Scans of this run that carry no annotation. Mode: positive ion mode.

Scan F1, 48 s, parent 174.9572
peak_mz	RelativeIntensity
133.930	999
138.950	206
148.961	101
151.934	220
156.956	155

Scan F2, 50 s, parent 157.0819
peak_mz	RelativeIntensity
85.062	181
125.468	338
133.975	294
143.488	343
143.542	49
144.712	137
157.080	999

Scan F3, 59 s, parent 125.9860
peak_mz	RelativeIntensity
75.727	88
84.959	999
102.984	147

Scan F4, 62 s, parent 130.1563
peak_mz	RelativeIntensity
78.995	123
107.042	106
110.028	127
130.158	999

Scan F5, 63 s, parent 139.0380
peak_mz	RelativeIntensity
81.033	753
92.027	645
93.033	615
111.046	799
111.115	215
111.928	507
120.946	707
128.963	999
136.960	246

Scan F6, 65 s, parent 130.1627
peak_mz	RelativeIntensity
98.020	673
106.970	500
106.991	697
116.000	999
119.024	662

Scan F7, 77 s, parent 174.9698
peak_mz	RelativeIntensity
112.954	112
120.901	77
133.932	99
151.934	79
151.958	110
156.964	205
174.973	999

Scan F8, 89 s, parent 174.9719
peak_mz	RelativeIntensity
125.074	105
129.017	119
133.924	121
144.010	142
148.939	88
151.938	376
156.973	109
160.989	105
169.943	186
174.971	999

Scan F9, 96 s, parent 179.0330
peak_mz	RelativeIntensity
123.043	105
150.784	50
171.601	105
179.033	999

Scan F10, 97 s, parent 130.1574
peak_mz	RelativeIntensity
70.561	35
119.510	113
130.157	999

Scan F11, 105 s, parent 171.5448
peak_mz	RelativeIntensity
89.039	78
97.992	271
107.055	113
117.031	110
139.016	295
148.988	68
151.029	86
157.039	62
163.039	999
164.069	103

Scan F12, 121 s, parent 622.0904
peak_mz	RelativeIntensity
204.959	486
208.914	468
214.931	216
232.922	387
245.939	567
268.924	333
393.981	234
411.978	297
413.978	999
433.989	252
456.000	423
457.959	216
475.988	450
477.987	774
540.016	954
603.788	351

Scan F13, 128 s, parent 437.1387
peak_mz	RelativeIntensity
185.042	119
193.124	364
406.387	122
437.140	999

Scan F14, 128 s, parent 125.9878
peak_mz	RelativeIntensity
84.960	999
102.968	138
120.977	51

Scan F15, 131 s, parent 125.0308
peak_mz	RelativeIntensity
72.939	999

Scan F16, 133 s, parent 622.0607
peak_mz	RelativeIntensity
182.963	999
197.847	333
250.912	565
267.733	478
268.928	304
269.769	217
269.995	232
270.992	709
328.983	550
329.882	681
349.954	840
372.934	463
540.008	174
602.021	738
606.258	391

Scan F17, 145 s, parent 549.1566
peak_mz	RelativeIntensity
543.418	187
549.157	999

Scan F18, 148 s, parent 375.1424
peak_mz	RelativeIntensity
161.055	163
179.070	999
219.092	128
327.122	172

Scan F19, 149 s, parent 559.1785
peak_mz	RelativeIntensity
332.153	999
397.116	522
479.691	250
480.022	545

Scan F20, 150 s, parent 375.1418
peak_mz	RelativeIntensity
105.071	181
147.039	135
178.936	123
179.070	999
208.070	146
259.013	123

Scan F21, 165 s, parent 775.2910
peak_mz	RelativeIntensity
351.114	152
396.339	143
399.142	999
399.182	170
399.305	55
400.132	134
403.144	97
699.404	87

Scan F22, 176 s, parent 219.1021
peak_mz	RelativeIntensity
170.071	569
172.942	697
175.072	651
177.097	488
189.090	465
192.021	372
219.105	999

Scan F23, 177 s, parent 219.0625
peak_mz	RelativeIntensity
184.472	129
211.448	124
219.064	999

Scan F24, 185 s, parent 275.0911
peak_mz	RelativeIntensity
90.124	70
107.049	999
127.038	40
169.050	165
275.089	533

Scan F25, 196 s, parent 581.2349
peak_mz	RelativeIntensity
384.150	359
384.213	55
581.240	999

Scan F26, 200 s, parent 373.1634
peak_mz	RelativeIntensity
131.042	66
163.077	236
163.102	88
167.070	999
168.070	68
211.092	151

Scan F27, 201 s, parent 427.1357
peak_mz	RelativeIntensity
201.161	208
286.029	125
326.177	185
356.091	79
367.144	162
427.135	999

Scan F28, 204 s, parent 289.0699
peak_mz	RelativeIntensity
117.035	31
131.051	31
135.043	23
135.068	28
139.039	19
145.025	71
153.017	446
153.055	25
163.040	372
167.028	20
181.101	19
205.053	31
271.055	63
271.201	19
278.312	22
289.070	999

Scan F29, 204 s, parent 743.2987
peak_mz	RelativeIntensity
287.800	91
383.143	999
384.153	280
615.829	53

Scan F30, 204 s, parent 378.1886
peak_mz	RelativeIntensity
122.068	90
131.051	174
133.073	208
137.062	999
181.091	177
195.080	127
233.086	50
261.041	186
285.122	96
331.157	192
345.416	146

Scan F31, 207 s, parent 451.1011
peak_mz	RelativeIntensity
93.071	250
97.876	143
179.068	180
187.035	197
190.997	544
205.053	160
206.953	217
208.831	78
209.005	500
227.031	237
237.994	205
255.028	291
264.133	323
273.034	999
301.086	184
341.063	188
378.962	106
423.114	319

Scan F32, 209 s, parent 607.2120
peak_mz	RelativeIntensity
392.122	211
410.144	322
413.124	83
607.210	999

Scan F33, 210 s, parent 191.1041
peak_mz	RelativeIntensity
74.944	438
137.011	754
148.082	999
167.946	807
173.096	859
174.908	544

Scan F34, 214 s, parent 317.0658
peak_mz	RelativeIntensity
127.065	97
161.996	126
167.071	117
168.006	150
267.063	112
274.047	40
286.884	81
302.041	581
317.061	999

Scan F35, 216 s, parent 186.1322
peak_mz	RelativeIntensity
117.071	139
127.089	310
143.114	152
145.071	134
145.105	254
163.114	999
181.128	270
186.131	343

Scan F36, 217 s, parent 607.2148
peak_mz	RelativeIntensity
198.065	121
306.019	139
381.125	44
410.132	154
607.215	999

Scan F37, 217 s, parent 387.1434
peak_mz	RelativeIntensity
124.051	178
151.082	230
165.055	178
191.067	171
214.078	161
219.075	210
233.056	224
234.076	192
251.066	311
264.070	318
276.076	213
291.094	262
305.077	471
307.095	339
325.111	548
339.117	255
351.115	185
369.121	999

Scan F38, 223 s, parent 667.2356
peak_mz	RelativeIntensity
373.137	126
448.020	97
471.104	161
667.235	999

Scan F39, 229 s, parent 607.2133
peak_mz	RelativeIntensity
410.132	227
452.161	34
577.210	17
597.959	18
607.213	999

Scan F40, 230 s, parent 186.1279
peak_mz	RelativeIntensity
89.044	124
98.977	77
99.060	78
113.041	110
127.092	97
128.098	110
155.178	77
161.100	127
163.113	999
181.127	331
186.132	291

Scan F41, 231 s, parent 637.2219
peak_mz	RelativeIntensity
323.135	117
350.794	123
440.152	65
441.170	166
637.226	999

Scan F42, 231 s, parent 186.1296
peak_mz	RelativeIntensity
75.027	91
127.094	128
145.104	362
161.095	143
163.084	164
163.113	999
163.887	63
181.125	320
186.128	375

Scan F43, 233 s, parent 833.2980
peak_mz	RelativeIntensity
588.218	146
635.234	43
636.207	100
790.596	43
833.289	999

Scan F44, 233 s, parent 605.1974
peak_mz	RelativeIntensity
177.052	109
198.062	117
378.111	114
393.093	136
395.097	171
408.125	188
421.812	102
605.195	999

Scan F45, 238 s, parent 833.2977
peak_mz	RelativeIntensity
453.151	166
636.192	90
638.225	94
785.284	56
830.976	49
833.302	999

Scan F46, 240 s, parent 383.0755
peak_mz	RelativeIntensity
136.059	125
137.060	420
153.060	127
161.059	505
230.078	110
231.077	223
245.957	129
248.080	221
259.068	110
261.105	176
263.110	229
276.082	174
277.096	161
291.104	999
319.057	191
323.131	590
360.146	127
365.063	134

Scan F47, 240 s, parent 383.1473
peak_mz	RelativeIntensity
137.061	381
161.024	101
161.062	490
165.073	206
199.071	297
202.085	164
230.072	108
231.084	183
248.081	353
259.085	180
260.081	138
263.104	141
276.087	260
291.100	543
292.106	165
322.123	98
323.130	999
383.143	138

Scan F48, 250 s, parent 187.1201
peak_mz	RelativeIntensity
145.956	116
171.463	181
172.963	135
180.490	48
187.118	999

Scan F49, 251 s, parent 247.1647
peak_mz	RelativeIntensity
124.087	999
125.860	69
166.112	194
189.113	122
190.156	94
229.088	206
240.288	194
247.166	159

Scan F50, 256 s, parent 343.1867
peak_mz	RelativeIntensity
98.983	926
131.046	999
163.036	632
240.103	720
271.237	294
281.058	882

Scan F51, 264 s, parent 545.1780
peak_mz	RelativeIntensity
494.809	535
540.572	999

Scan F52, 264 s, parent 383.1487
peak_mz	RelativeIntensity
191.086	138
224.064	117
236.988	110
251.120	98
255.089	131
259.072	152
273.088	94
275.058	169
289.044	123
290.086	248
309.098	96
318.085	106
322.086	229
322.115	100
324.095	131
333.120	311
365.147	674
383.152	999

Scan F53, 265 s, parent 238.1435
peak_mz	RelativeIntensity
105.030	161
178.020	135
178.113	96
195.120	214
204.042	188
218.120	275
238.141	999

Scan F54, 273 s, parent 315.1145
peak_mz	RelativeIntensity
220.749	166
221.225	79
229.057	284
257.057	122
300.059	999

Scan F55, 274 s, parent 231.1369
peak_mz	RelativeIntensity
135.027	165
142.077	146
189.129	181
198.113	35
203.119	95
216.107	82
231.138	999

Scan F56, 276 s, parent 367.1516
peak_mz	RelativeIntensity
139.076	130
367.150	999

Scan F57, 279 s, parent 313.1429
peak_mz	RelativeIntensity
171.003	140
182.880	99
187.081	173
209.090	218
224.117	230
239.297	49
285.145	999
313.142	477

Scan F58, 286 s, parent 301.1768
peak_mz	RelativeIntensity
95.084	140
160.087	104
189.049	244
199.068	201
213.092	97
229.051	177
231.105	533
231.132	171
241.121	116
243.150	107
259.120	171
273.178	128
283.161	146
286.046	140
301.175	999

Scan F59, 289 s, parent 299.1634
peak_mz	RelativeIntensity
157.063	177
169.066	87
171.117	122
173.099	90
179.080	103
213.125	78
215.109	76
223.116	83
227.122	110
238.139	119
241.126	294
255.137	87
269.110	57
299.161	999

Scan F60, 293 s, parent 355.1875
peak_mz	RelativeIntensity
172.112	112
355.187	999

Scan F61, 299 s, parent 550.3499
peak_mz	RelativeIntensity
374.141	102
374.880	69
405.832	171
509.329	999

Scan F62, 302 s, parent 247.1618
peak_mz	RelativeIntensity
106.084	99
124.086	999
148.084	214
151.012	77
165.119	112
176.036	43
195.028	79
206.145	116

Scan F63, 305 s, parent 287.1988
peak_mz	RelativeIntensity
115.082	131
262.093	178
275.065	175
287.203	999

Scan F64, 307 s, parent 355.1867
peak_mz	RelativeIntensity
190.112	174
267.147	81
320.693	47
355.189	999

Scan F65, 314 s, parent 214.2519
peak_mz	RelativeIntensity
75.230	78
155.076	189
214.249	999

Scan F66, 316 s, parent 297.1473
peak_mz	RelativeIntensity
153.072	36
171.080	268
209.057	63
223.145	41
227.113	46
241.165	57
253.130	38
254.137	39
269.151	895
279.134	58
297.146	999

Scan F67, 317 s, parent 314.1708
peak_mz	RelativeIntensity
179.084	82
183.073	61
195.077	62
199.077	203
207.082	60
238.215	57
255.110	57
261.227	40
269.149	684
287.099	98
297.147	999
298.161	90

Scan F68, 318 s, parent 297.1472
peak_mz	RelativeIntensity
110.944	39
161.125	42
169.061	54
170.073	49
171.075	47
173.099	63
208.119	54
223.151	35
226.133	90
239.109	51
241.077	18
241.155	63
254.133	54
269.155	449
297.144	999

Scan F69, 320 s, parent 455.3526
peak_mz	RelativeIntensity
95.084	640
109.100	288
159.085	253
187.149	729
191.179	347
203.182	405
437.350	253
455.357	999

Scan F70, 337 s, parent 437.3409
peak_mz	RelativeIntensity
105.068	271
133.099	469
163.152	368
171.114	151
179.156	151
189.165	314
191.094	143
191.143	213
191.176	209
201.163	891
203.179	418
213.161	337
241.189	236
269.217	194
271.168	166
299.206	151
391.327	290
437.337	999

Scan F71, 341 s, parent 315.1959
peak_mz	RelativeIntensity
163.080	940
179.068	841
203.111	336
221.137	326
253.311	148
255.140	999
261.164	218
264.147	900
266.829	277
267.161	584
272.063	524
273.147	504
273.183	445
282.160	613

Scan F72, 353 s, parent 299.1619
peak_mz	RelativeIntensity
95.088	116
117.073	149
143.053	144
157.058	131
175.111	99
175.190	54
187.081	138
217.125	101
231.133	77
241.109	67
255.206	121
299.161	999

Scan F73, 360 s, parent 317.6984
peak_mz	RelativeIntensity
159.110	219
167.105	274
186.139	180
190.117	231
213.139	204
215.184	188
216.154	317
222.199	196
225.151	219
241.053	231
244.143	227
256.160	188
265.162	196
295.186	176
303.683	631
306.188	999
307.819	114
315.191	529

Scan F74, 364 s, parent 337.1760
peak_mz	RelativeIntensity
192.214	46
254.156	95
259.009	112
283.165	118
337.174	999

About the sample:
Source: Rosmarinus officinalis
Acquired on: Maxis II qTOF
Setting: plant zone 7
Method: Maxis II qTOF
Material: stem
Data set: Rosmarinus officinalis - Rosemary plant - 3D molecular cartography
